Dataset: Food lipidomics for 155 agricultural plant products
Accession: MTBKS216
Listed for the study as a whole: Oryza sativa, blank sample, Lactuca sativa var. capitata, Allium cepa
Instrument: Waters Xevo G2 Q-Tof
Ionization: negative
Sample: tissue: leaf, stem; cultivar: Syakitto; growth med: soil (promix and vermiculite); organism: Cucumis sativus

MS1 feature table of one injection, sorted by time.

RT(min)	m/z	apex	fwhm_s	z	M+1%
0.69	178.981	2.4e2	2	-	-
0.70	189.864	2.0e2	4	-	-
0.70	195.812	7.7e2	13	-	-
0.71	257.819	7.6e2	3	-	-
0.71	261.895	4.2e2	3	-	-
0.71	309.205	2.2e2	3	-	-
0.72	263.888	3.3e2	2	-	-
0.72	320.717	3.3e2	8	-	-
0.72	341.047	2.5e2	3	-	-
0.73	109.041	6.0e2	4	-	-
0.73	125.874	2.5e2	7	-	-
0.73	100.935	5.1e2	4	-	-
0.73	199.812	3.6e2	3	-	-
0.73	134.039	2.0e2	3	-	-
0.74	255.826	6.5e2	2	-	-
0.74	158.977	3.2e2	2	-	-
0.74	178.977	2.6e2	2	-	-
0.74	168.887	2.1e2	2	-	-
0.75	141.869	5.0e2	1	-	-
0.75	261.891	3.9e2	3	-	-
0.75	339.916	2.1e2	4	-	-
0.76	206.976	3.2e2	2	-	-
0.76	259.818	2.2e2	2	-	-
0.77	293.176	4.1e2	3	-	-
0.77	120.055	3.3e2	2	-	-
0.77	187.861	2.7e2	3	-	-
0.77	199.802	3.0e2	3	-	-
0.77	134.034	2.9e2	1	-	-
0.77	162.841	2.8e2	3	-	-
0.78	137.010	3.2e2	6	-	-
0.78	299.868	2.4e2	2	-	-
0.78	691.442	2.5e2	1	-	-
0.78	210.948	7.0e2	4	-	-
0.78	136.051	2.6e2	4	-	-
0.78	309.211	2.3e2	2	-	-
0.79	318.719	2.1e2	5	-	-
0.80	107.026	2.3e2	2	-	-
0.81	261.893	3.4e2	4	-	-
0.81	255.818	3.4e2	2	-	-
0.81	207.839	2.3e2	2	-	-
0.81	223.842	2.6e2	4	-	-
0.81	243.901	2.1e2	6	-	-
0.81	206.973	2.5e2	3	-	-
0.81	339.927	2.5e2	2	-	-
0.82	160.841	4.2e2	3	-	-
0.83	162.838	4.7e2	2	-	-
0.83	669.456	2.2e2	3	-	-
0.83	224.828	2.3e2	2	-	-
0.84	144.884	2.6e2	6	-	-
0.84	255.822	5.4e2	2	-	-
0.84	205.843	2.4e2	2	-	-
0.85	160.843	5.7e2	2	-	-
0.85	199.805	4.5e2	7	-	-
0.86	210.949	3.5e2	3	-	-
0.86	133.039	3.3e2	2	-	-
0.86	134.865	2.1e2	2	-	-
0.87	322.723	2.8e2	2	-	-
0.87	256.962	3.1e2	2	-	-
0.87	125.875	2.9e2	1	-	-
0.87	303.939	2.9e2	6	-	-
0.88	123.057	2.9e2	2	-	-
0.88	341.914	2.1e2	1	-	-
0.89	257.821	7.1e2	4	-	-
0.89	223.839	3.0e2	4	-	-
0.90	160.841	3.7e2	2	-	-
0.90	263.890	2.9e2	4	-	-
0.90	671.474	2.7e2	2	-	-
0.90	120.056	3.1e2	2	-	-
0.90	189.859	2.9e2	3	-	-
0.91	255.822	5.3e2	5	-	-
0.91	197.811	7.4e2	7	-	-
0.91	322.719	3.8e2	3	-	-
0.91	122.033	2.9e2	1	-	-
0.91	162.839	2.8e2	4	-	-
0.91	263.894	3.5e2	3	-	-
0.92	671.460	3.2e2	2	-	-
0.92	145.929	2.4e2	1	-	-
0.92	144.883	2.3e2	2	-	-
0.92	261.890	3.6e2	2	-	-
0.93	195.810	7.5e2	2	-	-
0.94	181.840	1.9e2	2	-	-
0.94	261.898	4.8e2	4	-	-
0.94	160.845	4.2e2	2	-	-
0.94	303.941	2.8e2	5	-	-
0.94	106.040	2.0e2	3	-	-
0.95	243.894	3.2e2	2	-	-
0.95	146.034	2.0e2	2	-	-
0.95	189.862	2.1e2	2	-	-
0.96	259.815	2.9e2	2	-	-
0.96	291.196	2.4e2	2	-	-
0.96	136.049	2.2e2	2	-	-
0.96	257.822	3.8e2	2	-	-
0.96	134.035	3.2e2	2	-	-
0.96	320.720	2.8e2	2	-	-
0.97	158.974	4.0e2	3	-	-
0.97	299.870	2.4e2	2	-	-
0.97	305.943	2.0e2	5	-	-
0.97	210.946	3.4e2	2	-	-
0.97	217.852	3.1e2	2	-	-
0.97	195.904	2.6e2	1	-	-
0.98	187.864	2.5e2	2	-	-
0.98	144.884	2.4e2	3	-	-
0.99	158.978	3.3e2	2	-	-
0.99	144.921	2.4e2	2	-	-
0.99	210.949	3.2e2	2	-	-
0.99	671.472	2.6e2	3	-	-
0.99	189.859	2.3e2	2	-	-
0.99	106.042	2.0e2	5	-	-
1.00	318.715	2.0e2	3	-	-
1.00	199.806	4.4e2	4	-	-
1.00	669.455	3.0e2	1	-	-
1.01	255.824	7.0e2	2	-	-
1.01	141.871	2.3e2	3	-	-
1.01	121.040	2.0e2	2	-	-
1.01	101.936	2.1e2	4	-	-
1.02	158.974	4.4e2	2	-	-
1.02	322.714	4.3e2	3	-	-
1.02	146.965	2.1e2	3	-	-
1.03	339.916	2.1e2	2	-	-
1.04	257.821	5.5e2	2	-	-
1.04	127.870	3.0e2	2	-	-
1.05	195.810	5.0e2	2	-	-
1.05	123.057	2.7e2	2	-	-
1.05	693.436	4.2e2	3	-	-
1.05	303.944	2.9e2	2	-	-
1.05	261.893	3.4e2	2	-	-
1.05	577.270	2.8e2	3	-	-
1.05	259.823	2.2e2	2	-	-
1.06	144.926	3.9e2	2	-	-
1.07	199.810	3.8e2	3	-	-
1.07	178.979	2.1e2	3	-	-
1.07	669.454	2.6e2	3	-	-
1.07	107.025	2.0e2	2	-	-
1.08	261.895	4.3e2	1	-	-
1.08	339.913	2.5e2	2	-	-
1.09	255.823	6.0e2	7	-	-
1.09	593.279	3.9e2	5	-	-
1.10	303.937	3.2e2	5	-	-
1.10	671.467	2.9e2	3	-	-
1.10	217.852	2.5e2	3	-	-
1.10	322.711	4.0e2	2	-	-
1.10	693.452	3.2e2	2	-	-
1.10	223.843	2.2e2	2	-	-
1.11	136.049	3.2e2	2	-	-
1.11	187.863	2.6e2	2	-	-
1.11	144.882	2.2e2	5	-	-
1.11	134.867	3.3e2	2	-	-
1.12	162.840	3.6e2	9	-	-
1.13	322.718	4.1e2	5	-	-
1.13	102.948	2.8e2	2	-	-
1.13	144.922	5.5e2	2	-	-
1.14	257.823	6.6e2	5	-	-
1.15	324.709	3.8e2	1	-	-
1.15	305.935	2.6e2	3	-	-
1.15	505.258	2.2e2	4	-	-
1.15	205.842	2.1e2	1	-	-
1.15	691.441	2.0e2	1	-	-
1.16	162.839	4.0e2	2	-	-
1.16	210.948	3.4e2	9	-	-
1.16	144.882	2.6e2	1	-	-
1.16	141.868	2.5e2	3	-	-
1.17	142.880	2.3e2	6	-	-
1.18	199.807	5.9e2	2	-	-
1.18	159.981	2.8e2	2	-	-
1.19	100.939	6.3e2	2	-	-
1.19	210.952	3.1e2	3	-	-
1.20	144.924	1.9e2	3	-	-
1.20	106.043	2.5e2	3	-	-
1.20	206.978	2.0e2	4	-	-
1.21	293.213	4.1e2	1	-	-
1.21	263.894	4.0e2	2	-	-
1.21	261.895	3.5e2	4	-	-
1.21	297.868	2.7e2	3	-	-
1.21	255.824	6.9e2	15	-	-
1.22	299.869	2.5e2	3	-	-
1.23	245.894	3.4e2	3	-	-
1.23	297.872	2.6e2	2	-	-
1.24	109.041	6.8e2	6	-	-
1.24	320.718	3.9e2	9	-	-
1.24	125.874	2.5e2	2	-	-
1.24	158.974	3.2e2	2	-	-
1.24	178.983	2.1e2	2	-	-
1.24	722.376	2.0e2	3	-	-
1.25	134.893	3.3e2	2	-	-
1.25	130.044	2.2e2	2	-	-
1.25	693.446	2.5e2	3	-	-
1.26	324.717	2.4e2	4	-	-
1.26	223.837	2.3e2	2	-	-
1.26	137.007	2.0e2	3	-	-
1.26	293.213	2.8e2	2	-	-
1.26	303.944	2.3e2	4	-	-
1.27	299.866	3.3e2	2	-	-
1.27	210.951	2.8e2	4	-	-
1.27	261.888	3.9e2	2	-	-
1.27	721.359	3.8e2	4	-	-
1.28	322.719	4.6e2	4	-	-
1.28	162.840	3.7e2	6	-	-
1.28	243.902	3.4e2	3	-	-
1.28	144.883	2.5e2	2	-	-
1.28	124.052	1.9e2	1	-	-
